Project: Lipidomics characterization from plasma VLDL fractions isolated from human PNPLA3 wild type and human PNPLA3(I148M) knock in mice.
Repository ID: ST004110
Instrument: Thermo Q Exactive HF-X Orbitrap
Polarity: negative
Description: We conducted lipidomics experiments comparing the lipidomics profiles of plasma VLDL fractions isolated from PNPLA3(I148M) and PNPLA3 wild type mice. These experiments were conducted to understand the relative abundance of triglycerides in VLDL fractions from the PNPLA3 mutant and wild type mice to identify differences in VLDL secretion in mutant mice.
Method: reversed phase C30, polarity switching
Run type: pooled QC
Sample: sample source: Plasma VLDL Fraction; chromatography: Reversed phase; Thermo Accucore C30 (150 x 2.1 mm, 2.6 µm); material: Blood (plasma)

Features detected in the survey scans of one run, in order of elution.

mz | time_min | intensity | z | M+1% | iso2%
539.4678 | 20.59 | 2.1e4 | - | - | -
748.6174 | 20.60 | 2.8e4 | - | - | -
450.9934 | 20.60 | 2.4e4 | - | - | -
620.5295 | 20.60 | 2.4e4 | - | - | -
568.5400 | 20.61 | 2.6e4 | - | - | -
525.5167 | 20.61 | 2.0e4 | - | - | -
656.5745 | 20.61 | 2.7e4 | - | - | -
765.7348 | 20.61 | 2.6e4 | - | - | -
496.8497 | 20.61 | 2.3e4 | - | - | -
214.5409 | 20.62 | 2.4e4 | - | - | -
431.0302 | 20.62 | 2.1e4 | - | - | -
283.2644 | 20.63 | 2.3e4 | - | - | -
302.9849 | 20.63 | 2.3e4 | - | - | -
593.4952 | 20.64 | 2.3e4 | - | - | -
528.4525 | 20.64 | 2.1e4 | - | - | -
564.8952 | 20.64 | 2.1e4 | - | - | -
676.5918 | 20.64 | 2.0e4 | - | - | -
851.8438 | 20.65 | 2.8e4 | - | - | -
727.5992 | 20.65 | 2.4e4 | - | - | -
553.8799 | 20.65 | 2.3e4 | - | - | -
473.9390 | 20.65 | 2.3e4 | - | - | -
462.8884 | 20.65 | 2.0e4 | - | - | -
264.9345 | 20.66 | 2.8e4 | - | - | -
240.0589 | 20.66 | 2.7e4 | - | - | -
744.5964 | 20.66 | 2.4e4 | - | - | -
674.5781 | 20.66 | 2.2e4 | - | - | -
757.6786 | 20.66 | 2.2e4 | - | - | -
534.9285 | 20.66 | 2.0e4 | - | - | -
328.9039 | 20.66 | 2.0e4 | - | - | -
384.3567 | 20.67 | 2.9e4 | - | - | -
407.1873 | 20.67 | 2.3e4 | - | - | -
526.8164 | 20.68 | 2.4e4 | - | - | -
648.5607 | 20.68 | 2.1e4 | - | - | -
514.4554 | 20.68 | 2.1e4 | - | - | -
657.4747 | 20.68 | 2.1e4 | - | - | -
638.5993 | 20.68 | 2.0e4 | - | - | -
693.4985 | 20.69 | 2.3e4 | - | - | -
511.5003 | 20.69 | 3.3e4 | - | - | -
309.1713 | 20.70 | 2.9e4 | - | - | -
394.1751 | 20.70 | 2.6e4 | - | - | -
441.4224 | 20.70 | 2.1e4 | - | - | -
404.0946 | 20.70 | 2.0e4 | - | - | -
840.6217 | 20.71 | 2.9e4 | - | - | -
442.8941 | 20.71 | 2.5e4 | - | - | -
796.7852 | 20.71 | 2.4e4 | - | - | -
825.7738 | 20.71 | 2.2e4 | - | - | -
296.8904 | 20.71 | 2.0e4 | - | - | -
577.4818 | 20.72 | 3.2e4 | - | - | -
201.1128 | 20.72 | 2.2e4 | - | - | -
612.5658 | 20.73 | 2.4e4 | - | - | -
240.0590 | 20.73 | 2.3e4 | - | - | -
215.1285 | 20.73 | 2.1e4 | - | - | -
232.9317 | 20.74 | 2.7e4 | - | - | -
264.9887 | 20.75 | 2.4e4 | - | - | -
562.4521 | 20.75 | 2.3e4 | - | - | -
525.4519 | 20.75 | 2.1e4 | - | - | -
703.6208 | 20.76 | 4.0e4 | - | - | -
248.9039 | 20.76 | 3.4e4 | - | - | -
639.5958 | 20.76 | 2.9e4 | - | - | -
228.9939 | 20.76 | 2.2e4 | - | - | -
640.5778 | 20.77 | 3.0e4 | - | - | -
535.9346 | 20.77 | 2.3e4 | - | - | -
249.0426 | 20.78 | 4.3e4 | - | - | -
226.0072 | 20.78 | 2.8e4 | - | - | -
564.8951 | 20.78 | 2.4e4 | - | - | -
545.4605 | 20.78 | 2.2e4 | - | - | -
269.2124 | 20.78 | 2.1e4 | - | - | -
269.1508 | 20.78 | 2.1e4 | - | - | -
280.9832 | 20.79 | 2.4e4 | - | - | -
687.4694 | 20.79 | 2.3e4 | - | - | -
681.6416 | 20.79 | 5.1e4 | - | - | -
280.9455 | 20.79 | 2.9e4 | - | - | -
685.6629 | 20.80 | 3.1e4 | - | - | -
264.9345 | 20.80 | 2.6e4 | - | - | -
514.4374 | 20.80 | 2.2e4 | - | - | -
539.8643 | 20.80 | 2.0e4 | - | - | -
581.4571 | 20.81 | 2.4e4 | - | - | -
825.7739 | 20.81 | 2.3e4 | - | - | -
798.7457 | 20.81 | 2.1e4 | - | - | -
485.4029 | 20.83 | 2.4e4 | - | - | -
483.9609 | 20.83 | 2.1e4 | - | - | -
249.9701 | 20.83 | 5.4e4 | - | - | -
612.5455 | 20.83 | 3.2e4 | - | - | -
540.8328 | 20.83 | 2.4e4 | - | - | -
633.4606 | 20.83 | 2.3e4 | - | - | -
638.5989 | 20.83 | 2.2e4 | - | - | -
511.4368 | 20.84 | 2.7e4 | - | - | -
553.8800 | 20.84 | 2.0e4 | - | - | -
461.1595 | 20.85 | 2.4e4 | - | - | -
240.8706 | 20.85 | 2.3e4 | - | - | -
744.5971 | 20.85 | 2.3e4 | - | - | -
751.7017 | 20.86 | 3.1e4 | - | - | -
840.6213 | 20.86 | 2.5e4 | - | - | -
539.5314 | 20.86 | 2.2e4 | - | - | -
214.5450 | 20.86 | 2.8e4 | - | - | -
264.9886 | 20.86 | 2.7e4 | - | - | -
640.5786 | 20.86 | 2.5e4 | - | - | -
559.4935 | 20.86 | 2.2e4 | - | - | -
362.9407 | 20.87 | 3.6e4 | - | - | -
488.4406 | 20.87 | 3.4e4 | - | - | -
553.5216 | 20.88 | 3.2e4 | - | - | -
570.8251 | 20.88 | 2.9e4 | - | - | -
501.4158 | 20.88 | 2.8e4 | - | - | -
348.9628 | 20.88 | 2.4e4 | - | - | -
651.6584 | 20.88 | 2.4e4 | - | - | -
283.2644 | 20.89 | 2.9e4 | - | - | -
566.8925 | 20.89 | 2.8e4 | - | - | -
785.7066 | 20.89 | 2.5e4 | - | - | -
557.4801 | 20.89 | 2.3e4 | - | - | -
509.4589 | 20.89 | 2.3e4 | - | - | -
361.1637 | 20.90 | 3.3e4 | - | - | -
648.5607 | 20.90 | 2.3e4 | - | - | -
532.4118 | 20.90 | 4.2e4 | - | - | -
568.5400 | 20.90 | 2.8e4 | - | - | -
612.5657 | 20.90 | 2.6e4 | - | - | -
605.5130 | 20.90 | 2.5e4 | - | - | -
552.4302 | 20.90 | 2.1e4 | - | - | -
363.9872 | 20.90 | 2.1e4 | - | - | -
549.5255 | 20.91 | 2.8e4 | - | - | -
309.9758 | 20.91 | 2.6e4 | - | - | -
596.5718 | 20.91 | 2.4e4 | - | - | -
713.6942 | 20.92 | 2.9e4 | - | - | -
280.9752 | 20.92 | 2.7e4 | - | - | -
275.9384 | 20.93 | 2.9e4 | - | - | -
296.8903 | 20.93 | 2.2e4 | - | - | -
349.8748 | 20.93 | 2.2e4 | - | - | -
851.8437 | 20.93 | 2.2e4 | - | - | -
684.6057 | 20.93 | 2.1e4 | - | - | -
269.2123 | 20.93 | 2.1e4 | - | - | -
226.9656 | 20.94 | 4.4e4 | - | - | -
612.5449 | 20.94 | 3.0e4 | - | - | -
232.9316 | 20.94 | 2.8e4 | - | - | -
657.6322 | 20.94 | 2.7e4 | - | - | -
620.5296 | 20.94 | 2.6e4 | - | - | -
533.4706 | 20.94 | 3.2e4 | - | - | -
226.0074 | 20.94 | 2.7e4 | - | - | -
323.9407 | 20.94 | 2.4e4 | - | - | -
238.8698 | 20.94 | 2.4e4 | - | - | -
693.6563 | 20.94 | 2.3e4 | - | - | -
481.3322 | 20.94 | 2.2e4 | - | - | -
759.6810 | 20.94 | 2.1e4 | - | - | -
201.1128 | 20.94 | 2.0e4 | - | - | -
332.9220 | 20.95 | 2.8e4 | - | - | -
427.3793 | 20.95 | 2.7e4 | - | - | -
239.0668 | 20.95 | 2.3e4 | - | - | -
489.9295 | 20.97 | 3.1e4 | - | - | -
639.5962 | 20.97 | 2.9e4 | - | - | -
535.9346 | 20.97 | 2.7e4 | - | - | -
727.5996 | 20.97 | 2.1e4 | - | - | -
552.4305 | 20.98 | 2.2e4 | - | - | -
761.6410 | 20.98 | 2.1e4 | - | - | -
336.9684 | 20.99 | 3.7e4 | - | - | -
588.4746 | 20.99 | 3.2e4 | - | - | -
817.8389 | 20.99 | 2.3e4 | - | - | -
507.9001 | 21.00 | 2.7e4 | - | - | -
687.4693 | 21.00 | 2.5e4 | - | - | -
503.4310 | 21.00 | 2.3e4 | - | - | -
655.1596 | 21.00 | 2.1e4 | - | - | -
879.8754 | 21.00 | 2.1e4 | - | - | -
741.7253 | 21.01 | 2.4e4 | - | - | -
378.1538 | 21.01 | 2.0e4 | - | - | -
327.2906 | 21.02 | 3.3e4 | - | - | -
542.4691 | 21.02 | 2.4e4 | - | - | -
624.6024 | 21.02 | 2.3e4 | - | - | -
394.1752 | 21.02 | 2.1e4 | - | - | -
514.4553 | 21.03 | 2.3e4 | - | - | -
569.4596 | 21.03 | 2.2e4 | - | - | -
497.4208 | 21.03 | 2.1e4 | - | - | -
271.0133 | 21.03 | 2.1e4 | - | - | -
767.6968 | 21.04 | 3.6e4 | - | - | -
545.4610 | 21.04 | 3.2e4 | - | - | -
448.9963 | 21.04 | 3.1e4 | - | - | -
568.8895 | 21.04 | 2.0e4 | - | - | -
785.7078 | 21.05 | 2.3e4 | - | - | -
525.4520 | 21.05 | 2.1e4 | - | - | -
662.5398 | 21.05 | 2.1e4 | - | - | -
639.5963 | 21.06 | 2.8e4 | - | - | -
840.6217 | 21.06 | 2.7e4 | - | - | -
539.5319 | 21.06 | 2.4e4 | - | - | -
302.6002 | 21.06 | 2.4e4 | - | - | -
759.6820 | 21.06 | 2.1e4 | - | - | -
552.4301 | 21.07 | 2.5e4 | - | - | -
450.9935 | 21.07 | 2.4e4 | - | - | -
565.4632 | 21.08 | 2.8e4 | - | - | -
674.5785 | 21.08 | 2.4e4 | - | - | -
570.8250 | 21.08 | 2.4e4 | - | - | -
521.9155 | 21.09 | 2.4e4 | - | - | -
581.4577 | 21.09 | 2.2e4 | - | - | -
432.9836 | 21.10 | 3.2e4 | - | - | -
503.4304 | 21.11 | 2.3e4 | - | - | -
684.6058 | 21.11 | 2.3e4 | - | - | -
616.5059 | 21.11 | 2.1e4 | - | - | -
714.6534 | 21.12 | 5.1e4 | - | - | -
764.6079 | 21.12 | 5.0e4 | - | - | -
861.5926 | 21.12 | 2.7e4 | - | - | -
404.0946 | 21.12 | 2.3e4 | - | - | -
633.4603 | 21.12 | 2.2e4 | - | - | -
590.8318 | 21.13 | 2.4e4 | - | - | -
665.6274 | 21.14 | 3.3e4 | - | - | -
580.4615 | 21.14 | 2.7e4 | - | - | -
776.7956 | 21.14 | 2.6e4 | - | - | -
407.1875 | 21.14 | 2.6e4 | - | - | -
461.1595 | 21.14 | 2.5e4 | - | - | -
704.6244 | 21.14 | 2.3e4 | - | - | -
454.9004 | 21.15 | 2.9e4 | - | - | -
562.4523 | 21.15 | 2.5e4 | - | - | -
559.4935 | 21.15 | 2.2e4 | - | - | -
718.5745 | 21.15 | 2.2e4 | - | - | -
362.9406 | 21.15 | 2.1e4 | - | - | -
542.4874 | 21.16 | 2.5e4 | - | - | -
727.5999 | 21.16 | 2.2e4 | - | - | -
308.9164 | 21.18 | 3.0e4 | - | - | -
357.0118 | 21.18 | 2.5e4 | - | - | -
674.5796 | 21.18 | 2.5e4 | - | - | -
687.4697 | 21.18 | 2.2e4 | - | - | -
752.7056 | 21.18 | 2.1e4 | - | - | -
655.1596 | 21.18 | 2.1e4 | - | - | -
620.5296 | 21.19 | 2.8e4 | - | - | -
568.8895 | 21.19 | 2.3e4 | - | - | -
526.8165 | 21.19 | 2.1e4 | - | - | -
514.4374 | 21.19 | 2.9e4 | - | - | -
759.6815 | 21.19 | 2.2e4 | - | - | -
521.4941 | 21.20 | 3.3e4 | - | - | -
844.5956 | 21.20 | 3.3e4 | - | - | -
446.9060 | 21.20 | 3.1e4 | - | - | -
748.6178 | 21.20 | 2.6e4 | - | - | -
332.9220 | 21.20 | 2.5e4 | - | - | -
718.6114 | 21.20 | 2.5e4 | - | - | -
503.4307 | 21.20 | 2.4e4 | - | - | -
663.5517 | 21.20 | 2.3e4 | - | - | -
260.9164 | 21.20 | 2.1e4 | - | - | -
525.5163 | 21.20 | 2.1e4 | - | - | -
540.8330 | 21.20 | 2.1e4 | - | - | -
657.6322 | 21.21 | 2.9e4 | - | - | -
741.7254 | 21.21 | 2.6e4 | - | - | -
481.4271 | 21.21 | 2.1e4 | - | - | -
696.6414 | 21.22 | 3.7e4 | - | - | -
575.4356 | 21.22 | 2.1e4 | - | - | -
285.2437 | 21.22 | 4.5e4 | - | - | -
394.1749 | 21.22 | 2.7e4 | - | - | -
226.0073 | 21.22 | 2.5e4 | - | - | -
479.4472 | 21.22 | 2.5e4 | - | - | -
370.3410 | 21.22 | 2.3e4 | - | - | -
227.0051 | 21.22 | 2.2e4 | - | - | -
707.6925 | 21.22 | 2.1e4 | - | - | -
795.7279 | 21.23 | 2.3e4 | - | - | -
861.5921 | 21.24 | 2.4e4 | - | - | -
269.2124 | 21.24 | 2.1e4 | - | - | -
419.0509 | 21.25 | 2.5e4 | - | - | -
240.8706 | 21.25 | 2.4e4 | - | - | -
535.9347 | 21.25 | 2.3e4 | - | - | -
441.3951 | 21.26 | 3.7e4 | - | - | -
328.9038 | 21.26 | 2.5e4 | - | - | -
415.9251 | 21.26 | 2.4e4 | - | - | -
564.8952 | 21.26 | 2.1e4 | - | - | -
879.8749 | 21.26 | 2.1e4 | - | - | -
442.8942 | 21.27 | 3.0e4 | - | - | -
638.5994 | 21.27 | 2.7e4 | - | - | -
280.9832 | 21.27 | 2.5e4 | - | - | -
264.9345 | 21.28 | 2.8e4 | - | - | -
267.0681 | 21.28 | 2.7e4 | - | - | -
232.9316 | 21.28 | 2.5e4 | - | - | -
362.9405 | 21.28 | 2.5e4 | - | - | -
213.1129 | 21.28 | 2.4e4 | - | - | -
501.4155 | 21.28 | 2.2e4 | - | - | -
317.9513 | 21.29 | 3.0e4 | - | - | -
511.4369 | 21.29 | 2.2e4 | - | - | -
584.5344 | 21.30 | 4.2e4 | - | - | -
441.4224 | 21.30 | 2.5e4 | - | - | -
668.6103 | 21.30 | 2.6e4 | - | - | -
348.9628 | 21.30 | 2.4e4 | - | - | -
723.6682 | 21.32 | 5.7e4 | - | - | -
264.9886 | 21.32 | 3.4e4 | - | - | -
529.4292 | 21.32 | 3.2e4 | - | - | -
283.2644 | 21.32 | 2.7e4 | - | - | -
779.7341 | 21.33 | 2.7e4 | - | - | -
562.4511 | 21.33 | 2.6e4 | - | - | -
214.5338 | 21.33 | 2.4e4 | - | - | -
623.6005 | 21.33 | 4.9e4 | - | - | -
497.4851 | 21.33 | 2.4e4 | - | - | -
769.7563 | 21.33 | 2.2e4 | - | - | -
560.4433 | 21.34 | 4.2e4 | - | - | -
795.7282 | 21.34 | 2.4e4 | - | - | -
323.9407 | 21.34 | 2.3e4 | - | - | -
831.8551 | 21.34 | 2.3e4 | - | - | -
378.1534 | 21.34 | 2.3e4 | - | - | -
369.1274 | 21.35 | 2.5e4 | - | - | -
790.8112 | 21.35 | 2.1e4 | - | - | -
731.6535 | 21.36 | 3.0e4 | - | - | -
727.5992 | 21.36 | 2.4e4 | - | - | -
461.1595 | 21.36 | 2.3e4 | - | - | -
776.7957 | 21.36 | 2.2e4 | - | - | -
437.4002 | 21.37 | 4.6e4 | - | - | -
214.5367 | 21.37 | 2.8e4 | - | - | -
394.1750 | 21.37 | 2.5e4 | - | - | -
481.3324 | 21.37 | 2.2e4 | - | - | -
529.4481 | 21.37 | 3.3e4 | - | - | -
232.9317 | 21.37 | 2.6e4 | - | - | -
633.4599 | 21.38 | 2.6e4 | - | - | -
760.6396 | 21.39 | 5.4e4 | - | - | -
533.4709 | 21.39 | 2.6e4 | - | - | -
709.6738 | 21.39 | 2.6e4 | - | - | -
707.6924 | 21.40 | 2.6e4 | - | - | -
302.5975 | 21.40 | 2.5e4 | - | - | -
879.8755 | 21.41 | 2.1e4 | - | - | -
662.5394 | 21.42 | 2.6e4 | - | - | -
569.4596 | 21.42 | 2.5e4 | - | - | -
793.7658 | 21.42 | 2.1e4 | - | - | -
404.0945 | 21.43 | 2.6e4 | - | - | -
663.5511 | 21.43 | 2.5e4 | - | - | -
593.4947 | 21.43 | 2.0e4 | - | - | -
249.9701 | 21.44 | 3.0e4 | - | - | -
553.8799 | 21.44 | 2.3e4 | - | - | -
419.0510 | 21.44 | 3.3e4 | - | - | -
479.3721 | 21.44 | 2.6e4 | - | - | -
761.6410 | 21.44 | 2.3e4 | - | - | -
211.0460 | 21.45 | 2.8e4 | - | - | -
448.9966 | 21.45 | 2.7e4 | - | - | -
248.9010 | 21.45 | 2.6e4 | - | - | -
280.9455 | 21.45 | 2.4e4 | - | - | -
249.0461 | 21.45 | 2.4e4 | - | - | -
537.4330 | 21.45 | 2.4e4 | - | - | -
248.9882 | 21.46 | 3.4e4 | - | - | -
432.9836 | 21.46 | 2.4e4 | - | - | -
249.0421 | 21.47 | 2.6e4 | - | - | -
327.1802 | 21.48 | 3.9e4 | - | - | -
474.2862 | 21.48 | 3.3e4 | - | - | -
226.0072 | 21.48 | 2.5e4 | - | - | -
718.5741 | 21.48 | 2.4e4 | - | - | -
542.4691 | 21.48 | 3.0e4 | - | - | -
228.9939 | 21.49 | 2.1e4 | - | - | -
349.8749 | 21.49 | 2.1e4 | - | - | -
288.1400 | 21.50 | 2.9e4 | - | - | -
568.8896 | 21.50 | 2.2e4 | - | - | -
507.4786 | 21.50 | 2.1e4 | - | - | -
357.0119 | 21.50 | 2.1e4 | - | - | -
724.6735 | 21.51 | 3.4e4 | - | - | -
454.9004 | 21.51 | 2.4e4 | - | - | -
704.5768 | 21.51 | 2.4e4 | - | - | -
552.4303 | 21.52 | 2.6e4 | - | - | -
742.6839 | 21.53 | 5.4e4 | - | - | -
831.8548 | 21.53 | 2.0e4 | - | - | -
638.5988 | 21.54 | 2.2e4 | - | - | -
564.8951 | 21.54 | 2.1e4 | - | - | -
737.7035 | 21.55 | 4.5e4 | - | - | -
646.5473 | 21.55 | 3.3e4 | - | - | -
521.9157 | 21.55 | 2.2e4 | - | - | -
861.5927 | 21.55 | 3.3e4 | - | - | -
844.5957 | 21.55 | 3.0e4 | - | - | -
840.6222 | 21.55 | 2.8e4 | - | - | -
211.0461 | 21.55 | 2.5e4 | - | - | -
503.4310 | 21.55 | 2.1e4 | - | - | -
776.7954 | 21.56 | 2.7e4 | - | - | -
580.4616 | 21.56 | 2.7e4 | - | - | -
565.4633 | 21.56 | 2.6e4 | - | - | -
553.5216 | 21.56 | 2.4e4 | - | - | -
539.8640 | 21.56 | 2.3e4 | - | - | -
562.4523 | 21.56 | 2.2e4 | - | - | -
247.1048 | 21.56 | 2.1e4 | - | - | -
451.4160 | 21.57 | 3.0e4 | - | - | -
581.4572 | 21.57 | 2.8e4 | - | - | -
639.5961 | 21.57 | 2.7e4 | - | - | -
727.6463 | 21.58 | 2.9e4 | - | - | -
759.6820 | 21.58 | 2.7e4 | - | - | -
674.5796 | 21.58 | 2.5e4 | - | - | -
540.8328 | 21.58 | 2.3e4 | - | - | -
260.9163 | 21.58 | 2.1e4 | - | - | -
634.5084 | 21.58 | 3.4e4 | - | - | -
584.5347 | 21.58 | 3.0e4 | - | - | -
729.6481 | 21.58 | 2.9e4 | - | - | -
280.9455 | 21.58 | 2.4e4 | - | - | -
481.3321 | 21.58 | 2.4e4 | - | - | -
673.5834 | 21.59 | 3.2e4 | - | - | -
663.5510 | 21.59 | 2.4e4 | - | - | -
432.9836 | 21.59 | 2.3e4 | - | - | -
738.7067 | 21.60 | 2.4e4 | - | - | -
787.7123 | 21.60 | 2.2e4 | - | - | -
539.4863 | 21.61 | 3.1e4 | - | - | -
585.4921 | 21.61 | 2.3e4 | - | - | -
471.4048 | 21.62 | 2.8e4 | - | - | -
534.9286 | 21.62 | 2.5e4 | - | - | -
633.4605 | 21.62 | 2.5e4 | - | - | -
610.5676 | 21.62 | 3.6e4 | - | - | -
288.1400 | 21.62 | 2.6e4 | - | - | -
313.1749 | 21.62 | 2.4e4 | - | - | -
570.5001 | 21.62 | 2.3e4 | - | - | -
768.7541 | 21.63 | 4.6e4 | - | - | -
668.6103 | 21.63 | 3.0e4 | - | - | -
305.1468 | 21.63 | 2.9e4 | - | - | -
393.9430 | 21.63 | 2.9e4 | - | - | -
741.7254 | 21.63 | 2.6e4 | - | - | -
684.6055 | 21.63 | 2.4e4 | - | - | -
507.4784 | 21.63 | 2.3e4 | - | - | -
620.5293 | 21.63 | 2.2e4 | - | - | -
207.9894 | 21.64 | 3.7e4 | - | - | -
652.6340 | 21.64 | 2.3e4 | - | - | -
509.4586 | 21.64 | 2.1e4 | - | - | -
281.0837 | 21.65 | 5.3e4 | - | - | -
223.9844 | 21.65 | 4.8e4 | - | - | -
323.9407 | 21.65 | 3.0e4 | - | - | -
